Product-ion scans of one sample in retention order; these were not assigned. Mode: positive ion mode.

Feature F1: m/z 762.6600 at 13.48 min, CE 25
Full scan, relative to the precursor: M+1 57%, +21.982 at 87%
mz 184.073 abund 10000
mz 185.077 abund 1527
mz 621.490 abund 588
mz 186.078 abund 555
mz 115.123 abund 445
mz 86.097 abund 414

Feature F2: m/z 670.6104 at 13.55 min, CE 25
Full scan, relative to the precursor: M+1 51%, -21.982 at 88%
mz 670.609 abund 10000
mz 606.618 abund 134

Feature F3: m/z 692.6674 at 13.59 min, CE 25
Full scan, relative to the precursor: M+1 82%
mz 262.252 abund 10000
mz 630.618 abund 5947
mz 264.268 abund 5771
mz 612.606 abund 1287
mz 341.305 abund 1218
mz 280.262 abund 1050
mz 282.279 abund 866
mz 657.577 abund 853
mz 250.253 abund 815
mz 391.319 abund 538
mz 628.596 abund 507
mz 95.086 abund 441
mz 600.607 abund 417
mz 252.267 abund 417
mz 397.368 abund 417

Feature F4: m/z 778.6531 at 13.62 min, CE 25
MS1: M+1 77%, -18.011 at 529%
mz 575.502 abund 10000
mz 109.101 abund 698
mz 81.070 abund 489
mz 95.086 abund 485

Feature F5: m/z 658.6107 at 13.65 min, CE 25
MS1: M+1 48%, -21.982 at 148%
mz 658.610 abund 10000
mz 313.273 abund 117

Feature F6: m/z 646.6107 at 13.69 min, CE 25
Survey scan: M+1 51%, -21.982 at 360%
mz 646.610 abund 10000
mz 264.268 abund 667
mz 265.272 abund 114
mz 282.279 abund 106
mz 252.268 abund 75
mz 628.638 abund 73

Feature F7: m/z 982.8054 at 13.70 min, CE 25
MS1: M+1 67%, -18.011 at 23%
mz 575.502 abund 10000
mz 691.529 abund 3540
mz 337.255 abund 2419
mz 667.529 abund 1696
mz 355.262 abund 1510
mz 313.273 abund 1143
mz 319.239 abund 588
mz 95.086 abund 541
mz 88.112 abund 475

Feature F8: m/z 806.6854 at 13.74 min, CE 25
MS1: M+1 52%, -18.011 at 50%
mz 184.073 abund 10000
mz 575.502 abund 3967
mz 313.273 abund 645
mz 491.409 abund 576
mz 86.097 abund 427

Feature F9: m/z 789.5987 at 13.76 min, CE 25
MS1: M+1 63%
mz 789.602 abund 10000
mz 184.073 abund 1531
mz 533.358 abund 515
mz 645.484 abund 466
mz 439.378 abund 416
mz 461.359 abund 316
mz 351.228 abund 312
mz 185.076 abund 201
mz 511.375 abund 165
mz 623.500 abund 152
mz 127.112 abund 150
mz 604.535 abund 93
mz 95.086 abund 73
mz 109.102 abund 72
mz 86.097 abund 69
mz 81.071 abund 66
mz 186.078 abund 66

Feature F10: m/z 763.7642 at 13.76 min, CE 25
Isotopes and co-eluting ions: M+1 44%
mz 102.128 abund 10000
mz 184.073 abund 887
mz 623.503 abund 801

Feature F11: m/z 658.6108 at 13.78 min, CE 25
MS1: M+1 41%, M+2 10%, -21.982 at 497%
mz 658.610 abund 10000
mz 313.273 abund 131

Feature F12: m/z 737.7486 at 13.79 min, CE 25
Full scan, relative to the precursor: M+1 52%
mz 102.128 abund 10000

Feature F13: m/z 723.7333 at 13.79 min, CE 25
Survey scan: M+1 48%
mz 88.112 abund 10000
mz 264.268 abund 611

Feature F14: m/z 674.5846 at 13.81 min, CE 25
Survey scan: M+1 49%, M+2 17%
mz 674.580 abund 10000
mz 88.113 abund 1046
mz 301.243 abund 988
mz 264.268 abund 523
mz 89.060 abund 413
mz 602.659 abund 403
mz 95.086 abund 347
mz 161.141 abund 308
mz 208.141 abund 298

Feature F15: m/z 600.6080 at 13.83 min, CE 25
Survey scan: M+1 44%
mz 264.268 abund 10000
mz 600.607 abund 731
mz 250.252 abund 551

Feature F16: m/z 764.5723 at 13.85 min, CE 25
mz 102.128 abund 10000
mz 623.503 abund 6011
mz 95.086 abund 450

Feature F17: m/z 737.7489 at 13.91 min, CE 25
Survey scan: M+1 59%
mz 102.128 abund 10000
mz 264.268 abund 450

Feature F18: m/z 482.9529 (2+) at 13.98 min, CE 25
mz 825.763 abund 10000
mz 140.143 abund 4448
mz 826.765 abund 3674
mz 482.953 abund 3071

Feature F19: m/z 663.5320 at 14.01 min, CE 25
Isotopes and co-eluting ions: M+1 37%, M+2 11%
mz 495.265 abund 10000
mz 551.327 abund 6973
mz 607.390 abund 4124
mz 439.203 abund 2053
mz 262.252 abund 1299
mz 263.256 abund 922
mz 342.308 abund 417
mz 341.304 abund 409

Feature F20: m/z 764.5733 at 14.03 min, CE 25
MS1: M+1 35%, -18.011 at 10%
mz 102.128 abund 10000
mz 623.502 abund 5449
mz 95.086 abund 440
mz 81.070 abund 400

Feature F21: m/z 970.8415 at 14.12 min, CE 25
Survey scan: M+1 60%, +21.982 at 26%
mz 102.128 abund 10000
mz 467.373 abund 707
mz 109.101 abund 500

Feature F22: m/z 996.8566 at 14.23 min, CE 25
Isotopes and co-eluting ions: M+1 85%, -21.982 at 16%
mz 102.128 abund 10000

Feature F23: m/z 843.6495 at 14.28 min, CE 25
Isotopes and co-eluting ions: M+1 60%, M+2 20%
mz 843.645 abund 10000
mz 184.073 abund 4553
mz 563.405 abund 515
mz 565.421 abund 410
mz 619.469 abund 380
mz 617.452 abund 287
mz 567.441 abund 246
mz 86.097 abund 187
mz 81.070 abund 185

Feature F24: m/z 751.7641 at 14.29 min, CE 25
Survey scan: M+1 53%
mz 102.128 abund 10000
mz 264.268 abund 471

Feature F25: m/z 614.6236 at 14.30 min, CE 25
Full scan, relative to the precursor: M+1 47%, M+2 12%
mz 264.268 abund 10000
mz 614.622 abund 698

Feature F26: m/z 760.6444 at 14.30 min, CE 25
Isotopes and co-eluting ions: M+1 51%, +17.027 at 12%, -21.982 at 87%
mz 184.073 abund 10000
mz 575.503 abund 767
mz 185.076 abund 518
mz 487.377 abund 504

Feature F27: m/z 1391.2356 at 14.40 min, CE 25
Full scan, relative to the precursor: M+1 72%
mz 672.625 abund 10000
mz 741.599 abund 7173

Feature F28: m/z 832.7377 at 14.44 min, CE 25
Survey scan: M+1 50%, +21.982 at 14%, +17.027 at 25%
mz 88.112 abund 10000
mz 184.073 abund 3291
mz 573.486 abund 2507
mz 601.517 abund 1271
mz 397.383 abund 950
mz 102.128 abund 443

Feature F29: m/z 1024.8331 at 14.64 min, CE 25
mz 102.128 abund 10000

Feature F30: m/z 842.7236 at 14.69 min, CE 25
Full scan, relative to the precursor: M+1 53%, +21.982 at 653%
mz 197.081 abund 10000
mz 95.086 abund 9436
mz 81.070 abund 8966
mz 184.073 abund 7990
mz 109.102 abund 7781
mz 691.863 abund 4283
mz 121.101 abund 3897
mz 198.084 abund 3884
mz 93.070 abund 3751
mz 123.117 abund 3532
mz 495.432 abund 3513
mz 169.009 abund 3213
mz 371.056 abund 3058
mz 83.086 abund 3056
mz 110.956 abund 2980

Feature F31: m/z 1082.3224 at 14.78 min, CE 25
mz 301.232 abund 10000
mz 873.758 abund 3394
mz 771.746 abund 3345
mz 192.873 abund 3083
mz 681.788 abund 3015
mz 155.038 abund 2832
mz 241.751 abund 2793
mz 109.091 abund 2578
mz 81.036 abund 2360
mz 239.093 abund 2297

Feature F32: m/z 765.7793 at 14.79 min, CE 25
mz 102.128 abund 10000
mz 624.506 abund 1470
mz 578.512 abund 735
mz 577.510 abund 598
mz 103.131 abund 461

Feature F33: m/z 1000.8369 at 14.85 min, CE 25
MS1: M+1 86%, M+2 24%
mz 102.128 abund 10000

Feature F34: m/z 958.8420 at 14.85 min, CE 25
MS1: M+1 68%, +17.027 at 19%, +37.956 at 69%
mz 88.112 abund 10000

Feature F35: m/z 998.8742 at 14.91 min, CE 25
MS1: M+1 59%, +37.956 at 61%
mz 102.128 abund 10000

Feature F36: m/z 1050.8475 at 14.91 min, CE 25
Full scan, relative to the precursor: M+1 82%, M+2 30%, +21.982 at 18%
mz 102.128 abund 10000

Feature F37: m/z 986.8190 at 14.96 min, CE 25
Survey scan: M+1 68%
mz 88.112 abund 10000

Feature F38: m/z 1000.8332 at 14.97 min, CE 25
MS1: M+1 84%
mz 102.128 abund 10000

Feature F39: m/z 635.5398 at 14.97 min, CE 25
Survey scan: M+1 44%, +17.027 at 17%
mz 369.351 abund 10000
mz 635.535 abund 8452
mz 125.060 abund 7158
mz 143.070 abund 4500
mz 81.070 abund 4175
mz 189.164 abund 2954
mz 95.086 abund 2942
mz 591.547 abund 2625
mz 135.117 abund 2429
mz 161.132 abund 2139
mz 337.272 abund 2137
mz 205.195 abund 2135
mz 109.101 abund 2120
mz 338.277 abund 1886
mz 600.505 abund 1786
mz 147.117 abund 1768
mz 249.185 abund 1752
mz 121.101 abund 1442
mz 119.085 abund 1426
mz 149.132 abund 1350
mz 123.117 abund 1302
mz 175.148 abund 1259

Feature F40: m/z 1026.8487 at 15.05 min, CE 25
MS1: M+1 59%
mz 102.128 abund 10000

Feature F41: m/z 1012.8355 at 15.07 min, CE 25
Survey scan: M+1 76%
mz 88.112 abund 10000

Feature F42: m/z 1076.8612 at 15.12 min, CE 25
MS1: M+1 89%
mz 102.128 abund 10000

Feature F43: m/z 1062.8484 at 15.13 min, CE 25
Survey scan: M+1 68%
mz 88.112 abund 10000

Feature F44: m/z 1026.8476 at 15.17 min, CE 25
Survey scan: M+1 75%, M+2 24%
mz 102.128 abund 10000

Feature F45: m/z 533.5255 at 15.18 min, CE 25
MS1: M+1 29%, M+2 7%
mz 533.525 abund 10000
mz 133.375 abund 129

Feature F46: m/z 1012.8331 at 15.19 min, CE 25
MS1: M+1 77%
mz 88.112 abund 10000

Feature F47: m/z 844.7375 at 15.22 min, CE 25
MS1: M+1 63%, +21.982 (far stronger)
mz 577.503 abund 10000
mz 81.070 abund 8179
mz 578.507 abund 7861
mz 95.085 abund 7661
mz 575.491 abund 7490
mz 301.213 abund 6987
mz 184.072 abund 6924
mz 576.499 abund 6558
mz 547.459 abund 5605
mz 301.247 abund 5366
mz 109.101 abund 4988
mz 235.169 abund 4548
mz 121.101 abund 4399
mz 573.484 abund 4392
mz 546.460 abund 4343
mz 571.443 abund 4272
mz 602.523 abund 4229
mz 83.086 abund 3982
mz 110.942 abund 3943
mz 111.117 abund 3457
mz 96.089 abund 3352

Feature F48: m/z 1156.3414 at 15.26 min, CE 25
mz 506.338 abund 10000
mz 184.073 abund 957
mz 355.065 abund 632
mz 110.945 abund 616
mz 370.375 abund 549
mz 163.894 abund 543
mz 144.911 abund 530

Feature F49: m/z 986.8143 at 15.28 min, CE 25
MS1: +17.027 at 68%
mz 88.112 abund 10000
mz 102.128 abund 492
mz 649.521 abund 456

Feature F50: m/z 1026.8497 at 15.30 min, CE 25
mz 102.128 abund 10000

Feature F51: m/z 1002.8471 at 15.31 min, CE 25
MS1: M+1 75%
mz 102.128 abund 10000

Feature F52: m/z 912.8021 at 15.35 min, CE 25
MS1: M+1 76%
mz 88.112 abund 10000
mz 599.502 abund 914
mz 575.502 abund 750

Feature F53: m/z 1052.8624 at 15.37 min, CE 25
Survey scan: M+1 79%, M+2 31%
mz 102.128 abund 10000

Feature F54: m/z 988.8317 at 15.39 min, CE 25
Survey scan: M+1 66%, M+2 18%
mz 88.112 abund 10000
mz 599.502 abund 536

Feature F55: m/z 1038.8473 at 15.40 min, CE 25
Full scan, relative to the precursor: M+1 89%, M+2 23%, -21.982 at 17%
mz 88.112 abund 10000

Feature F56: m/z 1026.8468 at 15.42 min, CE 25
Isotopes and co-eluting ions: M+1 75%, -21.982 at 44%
mz 102.128 abund 10000

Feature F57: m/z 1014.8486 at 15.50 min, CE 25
mz 88.112 abund 10000

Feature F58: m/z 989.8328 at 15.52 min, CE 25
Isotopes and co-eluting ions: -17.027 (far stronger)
mz 88.112 abund 10000
mz 89.116 abund 905

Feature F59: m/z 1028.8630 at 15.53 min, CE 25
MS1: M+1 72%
mz 102.128 abund 10000

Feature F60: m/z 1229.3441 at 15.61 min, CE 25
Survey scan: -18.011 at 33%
mz 231.361 abund 10000
mz 98.276 abund 9395
mz 126.551 abund 8848
mz 197.230 abund 7920
mz 102.095 abund 7168
mz 77.434 abund 7046
mz 191.599 abund 7046
mz 83.773 abund 6963

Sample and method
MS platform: Thermo Q Exactive Plus Orbitrap
This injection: run type: pooled QC; method: positive mode, reversed phase C18; chromatography: Reversed phase; ACQUITY UPLC CSH C18 (100 x 2.1mm,1.7um); material: Liver
Dataset: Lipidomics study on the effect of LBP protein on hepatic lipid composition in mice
